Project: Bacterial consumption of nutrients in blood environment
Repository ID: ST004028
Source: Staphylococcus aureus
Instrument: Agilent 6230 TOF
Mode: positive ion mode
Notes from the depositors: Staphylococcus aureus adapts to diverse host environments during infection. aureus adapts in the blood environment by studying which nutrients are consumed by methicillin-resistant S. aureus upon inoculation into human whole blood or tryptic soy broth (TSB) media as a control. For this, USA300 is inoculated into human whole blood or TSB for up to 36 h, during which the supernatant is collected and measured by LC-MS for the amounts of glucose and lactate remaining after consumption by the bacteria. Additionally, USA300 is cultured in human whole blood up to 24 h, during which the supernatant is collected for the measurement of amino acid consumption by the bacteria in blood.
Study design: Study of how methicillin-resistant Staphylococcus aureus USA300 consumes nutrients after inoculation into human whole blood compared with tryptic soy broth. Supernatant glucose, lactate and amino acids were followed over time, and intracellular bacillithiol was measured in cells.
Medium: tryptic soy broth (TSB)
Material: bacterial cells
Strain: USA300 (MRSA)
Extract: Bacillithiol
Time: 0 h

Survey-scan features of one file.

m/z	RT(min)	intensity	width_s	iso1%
223.091	15.76	1.6e4	23	-
272.966	15.76	1.0e4	167	-
219.057	15.76	9.7e3	50	-
208.560	15.76	8.9e3	111	-
188.057	15.78	1.6e4	49	-
283.099	15.78	1.1e4	8	-
189.057	15.78	1.1e4	14	-
312.998	15.78	7.7e3	15	-
68.019	15.78	7.2e3	215	-
352.963	15.80	8.8e3	19	-
213.059	15.81	3.4e4	107	-
248.086	15.81	1.5e4	9	-
235.083	15.81	1.3e4	36	-
149.575	15.81	1.1e4	10	-
345.014	15.81	8.5e3	22	-
264.079	15.81	7.9e3	47	-
145.005	15.81	7.7e3	38	-
177.090	15.83	1.9e4	186	-
216.078	15.83	9.9e3	31	-
246.062	15.85	2.7e4	133	-
191.058	15.85	7.4e3	8	-
233.057	15.86	2.0e4	14	-
182.071	15.86	1.9e4	35	-
182.113	15.86	1.8e4	35	-
233.112	15.86	1.5e4	9	-
147.005	15.86	8.7e3	27	-
204.023	15.88	1.3e4	42	-
285.089	15.88	1.2e4	19	-
305.115	15.88	1.0e4	24	-
362.003	15.88	7.5e3	49	-
312.021	15.90	7.0e3	10	-
228.093	15.91	2.7e4	10	-
159.001	15.91	1.5e4	27	-
273.072	15.91	1.1e4	8	-
291.093	15.93	9.9e3	12	-
322.242	15.93	9.0e3	10	-
336.324	15.93	8.2e3	28	-
412.966	15.93	7.2e3	77	-
321.027	15.95	8.8e3	7	-
241.098	15.98	3.7e4	57	-
293.107	15.98	1.9e4	100	-
170.071	15.98	1.2e4	22	-
248.082	16.01	1.4e4	29	-
294.016	16.01	1.2e4	80	-
307.121	16.01	1.2e4	71	-
251.115	16.01	1.1e4	11	-
241.095	16.05	3.5e4	9	-
132.085	16.05	1.9e4	18	-
327.080	16.05	1.1e4	9	-
337.056	16.06	1.4e4	12	-
321.025	16.06	9.6e3	48	-
276.995	16.06	9.3e3	51	-
204.021	16.08	1.4e4	4	-
142.072	16.08	1.2e4	32	-
291.096	16.08	1.0e4	60	-
200.048	16.10	1.2e4	7	-
232.098	16.10	1.2e4	5	-
285.096	16.11	1.2e4	13	-
235.165	16.11	7.6e3	46	-
273.075	16.13	1.1e4	11	-
203.225	16.13	7.3e3	93	-
115.080	16.15	1.2e4	11	-
218.152	16.15	7.2e3	23	-
233.110	16.16	1.2e4	6	-
127.069	16.18	3.3e4	13	-
76.037	16.18	1.8e4	36	-
322.184	16.18	1.7e4	14	-
283.102	16.18	1.2e4	15	-
189.062	16.18	7.9e3	38	-
185.599	16.18	7.2e3	13	-
233.057	16.25	2.1e4	16	-
337.054	16.25	1.4e4	153	-
314.001	16.25	1.4e4	44	-
175.030	16.25	1.2e4	27	-
192.061	16.25	9.8e3	11	-
187.193	16.25	8.6e3	8	-
316.977	16.26	7.6e3	27	-
151.128	16.26	7.3e3	8	-
210.099	16.30	1.9e4	46	-
235.129	16.30	7.8e3	9	-
216.073	16.31	9.8e3	11	-
394.993	16.31	9.4e3	94	-
158.997	16.33	1.4e4	15	-
171.074	16.33	1.3e4	19	-
232.102	16.33	1.1e4	13	-
285.100	16.34	1.2e4	17	-
151.126	16.36	7.3e3	6	-
159.000	16.38	1.5e4	4	-
185.592	16.38	7.4e3	5	-
115.080	16.39	1.2e4	14	-
142.069	16.39	9.8e3	15	-
287.089	16.41	1.1e4	15	-
322.190	16.43	1.8e4	11	-
315.030	16.43	1.1e4	9	-
362.981	16.43	8.2e3	23	-
249.089	16.46	1.2e4	39	-
221.068	16.48	1.2e4	7	-
352.957	16.48	9.9e3	56	-
276.991	16.48	9.3e3	9	-
252.125	16.48	8.9e3	16	-
178.122	16.48	8.5e3	7	-
316.977	16.49	8.0e3	29	-
322.185	16.51	1.8e4	23	-
187.005	16.51	1.2e4	57	-
273.079	16.51	1.0e4	25	-
369.066	16.53	7.8e3	54	-
150.571	16.56	8.3e3	117	-
216.078	16.58	9.0e3	30	-
218.152	16.58	7.5e3	33	-
188.058	16.59	1.9e4	64	-
175.033	16.59	9.8e3	13	-
264.070	16.59	7.5e3	5	-
185.599	16.59	7.5e3	8	-
191.059	16.59	7.5e3	18	-
200.049	16.61	1.2e4	11	-
219.138	16.61	8.2e3	9	-
209.185	16.61	8.2e3	14	-
323.184	16.61	7.1e3	9	-
196.091	16.63	1.4e4	54	-
252.992	16.63	9.1e3	22	-
199.127	16.63	7.1e3	15	-
233.068	16.64	2.0e4	6	-
157.023	16.64	1.6e4	11	-
147.001	16.64	9.3e3	39	-
278.212	16.66	2.3e4	30	-
76.037	16.66	1.7e4	7	-
285.105	16.66	1.1e4	23	-
288.108	16.66	7.8e3	11	-
224.101	16.66	7.5e3	19	-
362.976	16.68	9.5e3	33	-
321.024	16.68	9.4e3	12	-
200.006	16.69	1.9e4	30	-
216.074	16.69	9.2e3	18	-
182.091	16.73	1.8e4	48	-
213.108	16.73	1.6e4	29	-
219.054	16.73	8.9e3	63	-
218.043	16.74	1.0e4	41	-
277.097	16.74	9.5e3	72	-
262.077	16.76	1.6e4	92	-
281.138	16.76	7.4e3	8	-
200.016	16.78	1.9e4	9	-
154.072	16.78	7.3e3	99	-
132.084	16.79	2.0e4	47	-
178.118	16.79	9.3e3	8	-
147.004	16.79	8.0e3	37	-
264.070	16.79	7.9e3	6	-
277.177	16.79	7.0e3	16	-
321.028	16.81	9.5e3	47	-
212.099	16.86	9.9e3	30	-
276.079	16.88	1.3e4	256	-
115.081	16.88	1.3e4	14	-
276.996	16.88	8.4e3	22	-
314.043	16.88	7.4e3	6	-
191.061	16.89	9.0e3	13	-
159.080	16.89	8.0e3	7	-
192.066	16.91	1.1e4	14	-
189.059	16.91	7.9e3	26	-
270.117	16.93	1.1e4	6	-
413.229	16.93	9.4e3	138	-
235.164	16.93	7.2e3	8	-
295.133	16.94	1.1e4	19	-
276.216	16.94	7.4e3	117	-
233.112	16.96	1.3e4	8	-
277.097	16.96	9.6e3	5	-
76.038	16.98	1.8e4	9	-
248.080	16.98	1.4e4	42	-
199.089	16.98	1.1e4	25	-
322.244	16.98	9.1e3	8	-
322.184	16.99	1.8e4	20	-
215.112	17.01	2.0e4	18	-
268.125	17.01	8.0e3	65	-
200.006	17.03	2.0e4	18	-
273.084	17.03	1.1e4	17	-
158.999	17.06	1.5e4	35	-
178.117	17.06	8.8e3	9	-
319.137	17.08	7.6e3	50	-
413.231	17.09	7.9e3	15	-
185.592	17.09	7.6e3	10	-
362.002	17.09	7.5e3	15	-
199.083	17.11	1.1e4	10	-
252.990	17.11	9.5e3	19	-
285.115	17.13	1.3e4	6	-
205.053	17.13	1.3e4	8	-
115.079	17.13	1.2e4	17	-
200.015	17.14	2.0e4	5	-
76.038	17.14	1.9e4	24	-
171.077	17.18	1.4e4	29	-
212.101	17.18	1.0e4	21	-
219.137	17.18	7.5e3	16	-
288.112	17.19	8.6e3	71	-
199.126	17.19	8.5e3	16	-
520.344	17.19	7.3e3	13	-
256.117	17.19	7.3e3	6	-
311.196	17.19	7.1e3	19	-
277.101	17.21	1.1e4	22	-
108.106	17.21	1.0e4	183	-
219.056	17.21	9.7e3	8	-
316.978	17.21	7.6e3	39	-
112.553	17.23	1.6e4	66	-
311.149	17.23	1.2e4	22	-
